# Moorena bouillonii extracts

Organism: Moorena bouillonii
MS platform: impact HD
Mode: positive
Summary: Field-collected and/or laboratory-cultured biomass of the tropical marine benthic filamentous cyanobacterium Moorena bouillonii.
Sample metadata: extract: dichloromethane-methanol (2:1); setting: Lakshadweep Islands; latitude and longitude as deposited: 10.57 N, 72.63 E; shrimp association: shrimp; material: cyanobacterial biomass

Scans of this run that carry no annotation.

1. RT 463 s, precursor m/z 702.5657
#MZ	Intensity
135.040	7
148.050	16
163.075	4
164.082	6
180.080	4
220.152	7
246.168	34
247.173	6
248.183	5
263.186	5
290.235	10
316.250	8
332.245	4
360.243	5
374.259	100
375.265	93
376.270	19
390.254	21
391.259	4
392.271	15
393.272	4
404.272	6
407.257	64
408.261	14
434.282	11
684.553	11
685.559	6
702.564	76

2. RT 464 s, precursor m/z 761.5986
#MZ	Intensity
116.042	1
162.019	1
194.016	1
216.069	2
248.065	1
284.138	1
352.204	1
374.259	1
407.256	1
758.587	1
758.670	1
758.753	1
759.590	2
759.757	1
761.598	100

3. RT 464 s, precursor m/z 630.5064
#MZ	Intensity
116.043	17
239.074	5
366.181	3
374.259	100
375.262	23
630.504	10

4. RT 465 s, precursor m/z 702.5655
#MZ	Intensity
116.044	6
148.050	12
164.083	12
204.118	5
220.150	10
246.168	24
247.173	5
248.183	8
263.184	5
275.185	5
290.233	18
316.252	6
331.276	5
360.241	6
374.259	97
375.266	100
376.270	26
390.254	24
392.271	27
393.275	6
404.270	5
407.257	82
408.261	22
422.281	8
434.281	5
684.552	9
685.557	7
702.565	55

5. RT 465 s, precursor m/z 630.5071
#MZ	Intensity
98.030	5
116.044	16
374.259	100
375.263	23
630.508	10

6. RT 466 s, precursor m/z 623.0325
#MZ	Intensity
116.043	23
269.924	5
287.937	4
289.930	7
331.940	7
333.939	6
351.951	8
352.275	6
373.954	6
393.965	21
395.959	5
413.970	15
415.966	15
455.981	17
457.976	9
475.990	14
477.986	38
478.976	5
540.004	100
541.006	9
558.013	30
620.385	7
623.031	97

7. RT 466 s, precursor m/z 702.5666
#MZ	Intensity
135.041	5
148.050	8
164.083	12
176.084	4
178.099	6
180.081	4
220.152	12
246.169	17
248.184	10
275.188	5
290.234	15
316.251	5
360.245	5
374.260	85
375.266	100
376.272	22
390.256	24
391.258	5
392.269	24
393.272	6
404.269	6
407.259	78
408.261	18
422.281	7
434.281	5
684.556	7
685.560	4
702.565	38

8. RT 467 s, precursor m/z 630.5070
#MZ	Intensity
98.031	3
116.044	15
374.259	100
375.262	25
630.506	9

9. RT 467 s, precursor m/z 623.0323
#MZ	Intensity
98.031	5
116.043	27
125.965	4
269.925	4
287.934	4
289.933	5
291.928	6
329.951	4
331.943	9
349.951	6
351.953	6
352.274	6
353.944	5
393.964	21
413.968	10
415.964	10
455.981	16
457.978	6
475.990	15
477.985	36
540.004	83
541.005	15
558.013	25
559.020	5
620.389	4
623.031	100

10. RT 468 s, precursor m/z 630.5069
#MZ	Intensity
98.030	4
116.043	17
374.259	100
375.263	25
630.506	9

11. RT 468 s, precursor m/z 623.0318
#MZ	Intensity
98.029	4
116.043	35
269.923	4
287.934	4
289.933	6
329.949	3
331.944	12
349.953	4
351.951	5
352.275	8
393.964	20
413.970	15
415.969	9
455.981	18
457.980	9
475.990	15
477.986	34
540.004	100
541.003	11
558.015	28
620.385	5
621.396	4
623.031	93

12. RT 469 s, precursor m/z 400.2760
#MZ	Intensity
163.128	5
400.275	100

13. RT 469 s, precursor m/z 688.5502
#MZ	Intensity
148.050	6
232.157	9
276.219	3
302.232	6
318.230	3
360.242	20
361.249	17
374.258	52
375.267	7
376.242	5
378.259	3
390.252	4
393.242	13
394.247	3
685.433	8
685.565	9
685.661	3
686.442	8
686.570	100
688.560	15

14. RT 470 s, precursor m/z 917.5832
#MZ	Intensity
551.263	53
552.268	30
553.273	7
561.250	10
562.253	4
579.260	4
589.245	14
590.249	6
607.253	4
621.271	100
622.274	41
623.257	17
624.254	6
638.274	14
639.282	69
640.284	26
641.287	5
830.570	6
831.576	3
899.572	23
900.575	16
901.577	5
917.582	58

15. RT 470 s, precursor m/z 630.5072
#MZ	Intensity
98.030	4
116.044	17
374.259	100
375.263	25
376.266	3
630.506	9

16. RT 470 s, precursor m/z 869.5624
#MZ	Intensity
591.261	52
592.264	25
593.272	9
594.280	2
597.306	2
869.562	100

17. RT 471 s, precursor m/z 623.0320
#MZ	Intensity
98.031	11
116.044	65
329.945	4
331.943	8
333.941	4
351.948	6
352.276	17
352.934	4
353.944	4
373.954	4
393.964	23
413.969	7
415.969	10
455.981	17
457.980	5
465.250	4
475.991	19
477.987	34
478.985	5
494.001	4
540.004	97
541.004	10
558.014	29
620.389	6
621.389	6
623.031	100

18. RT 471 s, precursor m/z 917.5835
#MZ	Intensity
551.264	39
552.268	24
553.273	6
561.249	9
579.262	4
589.245	14
590.248	5
621.271	100
622.274	42
623.257	15
624.255	6
638.274	13
639.282	67
640.285	25
641.288	5
830.576	4
899.572	24
900.576	16
901.578	6
917.583	49

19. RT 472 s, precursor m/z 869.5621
#MZ	Intensity
533.253	4
591.261	58
592.265	23
593.271	12
596.294	2
597.310	4
869.561	100

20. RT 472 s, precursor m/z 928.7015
#MZ	Intensity
224.148	1
262.127	4
355.057	1
374.256	1
376.196	1
474.301	1
503.306	3
533.367	1
607.254	1
616.396	6
617.394	2
637.259	1
639.283	1
649.183	1
650.199	1
653.298	1
654.277	1
654.316	1
655.268	1
655.309	1
688.519	1
689.507	1
815.617	2
915.560	1
925.540	1
926.543	1
926.685	5
928.700	100

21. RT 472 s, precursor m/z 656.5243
#MZ	Intensity
98.031	9
116.044	40
117.045	3
352.274	6
374.259	100
375.261	22
656.527	11

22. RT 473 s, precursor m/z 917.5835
#MZ	Intensity
551.263	35
552.270	20
553.275	5
561.249	10
562.251	4
579.261	3
589.244	15
590.246	6
621.271	100
622.274	44
623.259	16
624.257	6
638.274	12
639.281	60
640.285	25
641.289	5
830.573	3
899.573	25
900.576	16
901.578	5
917.583	47

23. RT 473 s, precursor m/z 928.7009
#MZ	Intensity
224.146	1
262.130	3
324.170	1
376.198	2
377.202	1
377.231	1
474.295	1
503.306	4
504.311	1
505.318	1
565.276	1
575.458	1
616.390	5
617.396	2
635.296	1
637.318	1
649.192	1
650.185	1
653.300	1
660.502	1
688.510	1
815.604	1
925.535	1
925.657	1
926.534	1
926.600	1
926.686	6
928.702	100

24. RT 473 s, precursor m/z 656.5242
#MZ	Intensity
98.031	9
116.044	44
352.276	6
374.259	100
375.263	26
376.267	3
653.540	4
654.535	3
656.524	12

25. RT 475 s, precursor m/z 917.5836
#MZ	Intensity
551.264	30
552.269	16
553.273	4
561.248	9
562.251	4
579.260	4
589.245	14
590.247	6
621.271	100
622.274	41
623.259	16
624.254	7
638.274	12
639.282	56
640.285	22
641.287	5
899.573	24
900.576	17
901.581	5
917.583	47

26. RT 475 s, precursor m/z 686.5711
#MZ	Intensity
360.242	3
361.245	1
374.259	44
375.264	13
376.265	2
683.561	6
684.557	30
684.668	3
686.571	100

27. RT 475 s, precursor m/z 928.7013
#MZ	Intensity
224.148	2
262.131	2
376.203	2
377.211	1
503.311	3
504.310	2
504.349	1
574.439	1
616.396	8
617.394	3
618.394	1
649.203	1
689.504	1
815.620	1
816.621	1
925.538	1
926.563	1
926.685	25
928.700	100

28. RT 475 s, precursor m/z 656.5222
#MZ	Intensity
98.031	5
116.044	14
374.259	100
375.263	26
653.533	4
656.526	11

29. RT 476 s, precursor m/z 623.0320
#MZ	Intensity
116.043	8
125.968	6
269.927	5
289.929	9
290.916	5
331.943	6
349.956	4
351.955	7
353.943	5
391.962	4
393.961	17
411.973	5
413.969	15
415.963	14
416.967	4
455.984	17
457.975	5
475.989	28
477.986	38
540.004	98
541.003	8
553.321	13
558.014	34
620.388	8
621.391	5
623.032	100

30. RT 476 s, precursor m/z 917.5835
#MZ	Intensity
551.263	23
552.269	13
553.272	4
561.248	9
562.251	4
579.262	3
589.244	14
590.248	6
621.271	100
622.274	41
623.259	16
624.255	6
638.274	12
639.282	55
640.285	22
641.287	5
899.572	24
900.576	17
901.578	5
917.583	37

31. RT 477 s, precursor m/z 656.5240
#MZ	Intensity
116.043	16
140.082	4
163.090	4
283.253	5
352.275	3
374.259	100
375.263	29
398.220	4
653.528	7
656.525	13

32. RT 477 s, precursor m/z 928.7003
#MZ	Intensity
262.125	7
376.203	3
503.307	5
504.304	4
616.395	15
617.404	5
688.521	2
926.685	61
928.700	100

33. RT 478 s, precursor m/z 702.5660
#MZ	Intensity
116.044	4
134.033	5
135.041	12
138.028	9
148.050	40
149.055	6
167.034	7
204.118	4
246.168	75
247.172	12
263.185	10
290.234	16
316.251	17
332.246	8
360.243	5
374.259	100
375.265	72
376.269	14
390.254	19
391.258	5
392.270	10
404.270	7
407.258	47
408.261	14
422.281	11
684.554	12
685.559	6
702.563	17

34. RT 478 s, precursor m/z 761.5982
#MZ	Intensity
101.042	4
149.008	1
162.019	1
216.072	2
248.061	1
284.138	1
761.598	100

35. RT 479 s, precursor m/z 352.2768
#MZ	Intensity
81.035	5
83.054	9
95.055	7
98.030	100
107.056	5
109.072	4
111.090	5
112.083	7
116.043	77
117.046	4
121.076	6
123.016	4
123.089	6
135.095	6
140.083	5
158.096	10
163.126	5
219.197	4
237.206	6
293.128	5
295.142	4

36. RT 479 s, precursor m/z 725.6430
#MZ	Intensity
98.030	5
116.044	30
352.276	12
495.264	5
551.329	4
607.391	5
663.454	4
685.436	100
686.441	45
687.444	11

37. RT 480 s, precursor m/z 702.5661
#MZ	Intensity
134.033	4
135.041	11
138.028	7
148.050	40
149.055	5
167.034	7
208.076	4
246.169	67
247.172	11
263.185	9
290.234	16
316.251	16
320.211	4
332.246	6
360.243	6
374.259	100
375.265	66
376.269	13
390.254	18
391.258	5
392.270	10
404.271	8
407.258	48
408.262	11
422.282	10
684.554	11
685.557	5
702.566	14

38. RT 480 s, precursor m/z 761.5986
#MZ	Intensity
101.042	6
162.018	1
216.069	3
284.140	1
759.590	1
761.598	100

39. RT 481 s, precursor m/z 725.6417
#MZ	Intensity
98.030	7
116.043	28
268.250	4
352.276	12
495.263	7
551.328	7
607.389	5
663.460	4
685.437	100
686.440	49
687.445	11

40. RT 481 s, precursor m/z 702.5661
#MZ	Intensity
134.033	4
135.041	11
138.028	8
148.050	40
149.056	6
167.034	7
204.118	4
208.078	4
246.168	77
247.171	12
263.185	8
290.234	16
316.251	17
332.246	7
360.244	6
374.259	100
375.265	69
376.270	15
390.254	20
391.258	5
392.270	11
404.271	6
407.258	49
408.261	12
422.282	11
684.556	12
685.560	7
702.564	15

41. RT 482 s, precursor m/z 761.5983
#MZ	Intensity
97.046	1
101.042	8
102.045	1
116.044	1
194.012	1
216.070	3
248.060	1
284.137	1
374.258	1
759.592	1
761.598	100

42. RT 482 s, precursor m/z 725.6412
#MZ	Intensity
98.031	3
116.044	23
352.277	9
495.262	7
551.327	7
552.331	4
607.391	6
608.397	3
663.456	3
685.437	100
686.441	48
687.445	10

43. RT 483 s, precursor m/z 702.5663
#MZ	Intensity
135.041	12
138.028	11
148.050	39
149.055	6
167.034	7
176.085	4
204.118	4
208.077	4
246.168	75
247.172	12
263.185	9
290.234	16
316.251	17
332.246	7
360.243	5
374.259	100
375.265	69
376.269	15
390.254	19
391.259	5
392.269	10
404.271	8
407.258	44
408.263	12
422.283	9
684.556	12
685.557	6
702.565	12

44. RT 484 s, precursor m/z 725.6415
#MZ	Intensity
98.030	5
116.043	24
352.277	10
495.264	7
551.328	7
607.391	6
608.395	4
663.451	3
685.437	100
686.441	48
687.443	10

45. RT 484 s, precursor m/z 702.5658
#MZ	Intensity
135.041	11
138.028	8
148.050	36
149.055	4
167.035	7
204.118	4
208.077	4
246.168	67
247.171	11
263.185	8
290.234	15
291.236	4
316.251	16
332.246	8
360.243	6
374.259	100
375.265	69
376.269	15
390.254	18
391.259	5
392.270	10
404.271	7
407.258	45
408.261	11
422.282	10
684.555	11
685.559	6
702.565	12

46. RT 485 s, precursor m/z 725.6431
#MZ	Intensity
98.030	5
116.043	21
268.251	3
352.275	10
495.262	7
551.326	6
607.392	4
663.455	3
685.437	100
686.441	45
687.442	10

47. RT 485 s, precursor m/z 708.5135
#MZ	Intensity
116.043	11
148.052	8
246.169	7
247.171	13
268.247	5
352.276	11
353.276	5
374.257	8
375.262	11
376.266	15
377.268	6
409.267	5
439.198	13
495.262	75
496.267	22
497.273	6
551.327	100
552.328	29
553.330	6
607.388	81
608.391	43
609.392	10
663.455	69
664.458	39
665.468	6
687.559	5
705.568	6
705.627	5

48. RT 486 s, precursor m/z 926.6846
#MZ	Intensity
116.044	1
225.151	1
262.129	6
376.205	2
503.296	3
504.309	2
616.392	11
617.392	3
653.283	2
926.685	100

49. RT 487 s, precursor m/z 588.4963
#MZ	Intensity
120.014	5
290.236	5
291.238	2
374.259	70
375.263	19
585.457	2
585.615	4
586.597	2
588.495	100

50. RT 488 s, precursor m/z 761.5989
#MZ	Intensity
101.042	2
162.020	1
194.010	1
216.070	4
217.074	1
248.062	1
283.128	1
284.137	1
758.589	1
758.758	1
759.589	1
761.598	100

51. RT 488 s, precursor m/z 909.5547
#MZ	Intensity
537.225	4
555.236	6
556.238	3
581.217	14
582.221	6
587.259	5
599.230	4
613.242	6
629.237	4
631.253	100
632.256	42
633.260	8
909.555	69
